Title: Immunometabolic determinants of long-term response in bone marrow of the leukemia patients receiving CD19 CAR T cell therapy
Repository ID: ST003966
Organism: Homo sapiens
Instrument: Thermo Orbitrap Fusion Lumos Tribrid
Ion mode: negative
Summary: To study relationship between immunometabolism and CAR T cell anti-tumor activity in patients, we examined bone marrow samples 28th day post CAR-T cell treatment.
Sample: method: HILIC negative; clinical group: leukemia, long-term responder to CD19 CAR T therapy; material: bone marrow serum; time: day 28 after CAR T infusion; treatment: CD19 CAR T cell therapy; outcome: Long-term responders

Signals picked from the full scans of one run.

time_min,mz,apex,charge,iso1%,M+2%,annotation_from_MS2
8.94,359.0451,2.0e6,1,11,2,
8.95,146.0458,4.9e7,1,6,1,C5H8NO4-
8.95,128.0353,4.5e6,1,6,-,C5H6NO3-
8.95,195.0449,4.3e6,1,7,2,
8.95,102.0560,4.1e6,1,4,-,C4H8NO2-
8.95,191.0198,3.5e6,1,6,1,Citric acid; C6H8O7 [M-H]-
8.99,112.9856,6.8e6,-,-,-,
8.99,89.0244,6.3e6,-,-,-,C3H5O3-
9.05,132.0302,1.5e7,1,5,1,C4H6NO4-
9.05,191.0198,2.5e6,1,7,1,Citric acid; C6H8O7 [M-H]-
9.06,195.0449,3.0e6,1,6,2,
9.07,112.9858,5.2e6,-,-,-,
9.07,452.0554,4.8e6,1,15,7,
9.08,89.0244,6.4e6,-,-,-,C3H5O3-
9.13,172.1091,1.4e6,1,8,-,
9.14,89.0244,6.1e6,-,-,-,C3H5O3-
9.15,203.0673,1.6e6,1,7,-,
9.17,274.1044,8.0e6,1,11,2,C10H16N3O6-
9.17,296.0863,1.5e6,1,11,-,
9.22,89.0244,6.1e6,-,-,-,C3H5O3-
9.22,112.9858,3.3e6,-,-,-,
9.25,173.1043,2.5e7,1,7,-,C6H13N4O2-
9.25,369.1980,2.3e6,1,13,2,C12H26N8NaO4-
9.26,154.0622,5.6e6,1,7,-,histidine; C6H9N3O2 [M-H]-
9.27,89.0244,6.7e6,1,4,-,C3H5O3-
9.28,145.0982,2.7e7,1,7,-,C6H13N2O2-
9.30,96.9601,2.3e7,1,0,5,
9.30,189.0518,2.0e6,1,6,1,
9.31,195.0448,5.0e6,1,7,2,
9.31,191.0198,4.3e6,1,7,1,Citric acid; C6H8O7 [M-H]-
9.31,194.9275,2.5e6,-,-,-,
9.32,216.9094,2.0e6,-,-,-,
9.33,131.0825,1.3e7,1,0,-,C5H11N2O2-
9.34,154.0622,3.9e6,1,7,-,
9.42,296.0380,8.9e6,1,8,9,C8H14N3O5S2-
9.43,239.0165,1.8e7,1,6,9,Cystine; C6H12N2O4S2 [M-H]-
9.43,260.9984,3.0e6,1,6,9,
9.46,112.9857,5.5e6,-,-,-,
9.49,112.9856,6.5e6,-,-,-,
9.49,368.0592,1.4e6,1,12,8,
9.52,89.0244,5.8e6,-,-,-,C3H5O3-
9.58,89.0244,6.0e6,-,-,-,C3H5O3-
9.65,112.9858,5.3e6,-,-,-,
9.80,201.0256,1.5e7,-,-,-,
9.80,202.0271,4.3e6,1,7,3,
9.80,343.0374,2.7e6,1,30,24,
9.80,203.0231,2.1e6,1,6,1,
9.80,379.0042,1.5e6,1,36,30,
9.91,89.0246,5.2e6,-,-,-,C3H5O3-
9.92,112.9856,4.3e6,-,-,-,
10.05,112.9856,4.8e6,-,-,-,
10.16,112.9858,4.4e6,-,-,-,
10.22,112.9856,4.4e6,-,-,-,
10.23,232.9754,2.6e6,1,6,-,
10.24,89.0244,5.3e6,-,-,-,C3H5O3-
10.30,112.9856,4.6e6,-,-,-,
10.31,89.0244,5.5e6,-,-,-,C3H5O3-
10.41,112.9856,5.8e6,-,-,-,
10.45,112.9858,5.0e6,-,-,-,
10.52,112.9856,5.9e6,-,-,-,
10.56,89.0244,5.3e6,-,-,-,C3H5O3-
10.64,112.9856,5.8e6,-,-,-,
10.71,89.0244,5.4e6,-,-,-,C3H5O3-
10.85,112.9856,5.6e6,-,-,-,
10.92,112.9856,5.3e6,-,-,-,
11.10,217.0030,6.1e6,1,7,-,
11.13,112.9855,5.1e6,-,-,-,
11.14,89.0244,5.4e6,-,-,-,C3H5O3-
11.22,112.9856,5.4e6,-,-,-,
11.23,89.0244,5.5e6,-,-,-,C3H5O3-
11.29,112.9858,4.9e6,-,-,-,
11.31,112.9855,5.5e6,-,-,-,
11.34,89.0246,5.1e6,-,-,-,C3H5O3-
11.35,112.9856,5.7e6,-,-,-,
11.49,89.0246,5.0e6,-,-,-,C3H5O3-
11.53,112.9855,6.1e6,-,-,-,
11.62,89.0244,5.5e6,-,-,-,C3H5O3-
11.74,89.0244,5.6e6,-,-,-,C3H5O3-
11.86,89.0244,5.5e6,-,-,-,C3H5O3-
11.97,89.0244,5.6e6,-,-,-,C3H5O3-
12.02,112.9856,6.5e6,-,-,-,
12.19,112.9856,6.8e6,-,-,-,
12.20,89.0244,5.3e6,-,-,-,C3H5O3-
12.36,112.9858,6.1e6,-,-,-,
12.44,89.0244,4.8e6,-,-,-,C3H5O3-
12.48,112.9858,6.3e6,-,-,-,
12.60,89.0244,4.5e6,-,-,-,C3H5O3-
12.66,112.9858,6.3e6,-,-,-,
12.74,112.9856,7.1e6,-,-,-,
12.88,116.9285,1.9e6,-,-,-,
12.99,89.0244,4.2e6,-,-,-,C3H5O3-
13.01,112.9858,6.5e6,-,-,-,
13.11,112.9856,7.1e6,-,-,-,
13.29,112.9858,6.4e6,-,-,-,
13.30,89.0244,3.9e6,-,-,-,C3H5O3-
13.48,116.9285,2.0e6,-,-,-,
13.64,112.9858,6.5e6,-,-,-,
13.73,172.9579,1.8e6,-,-,-,
13.73,116.9285,1.7e6,-,-,-,
13.77,116.9285,1.8e6,-,-,-,
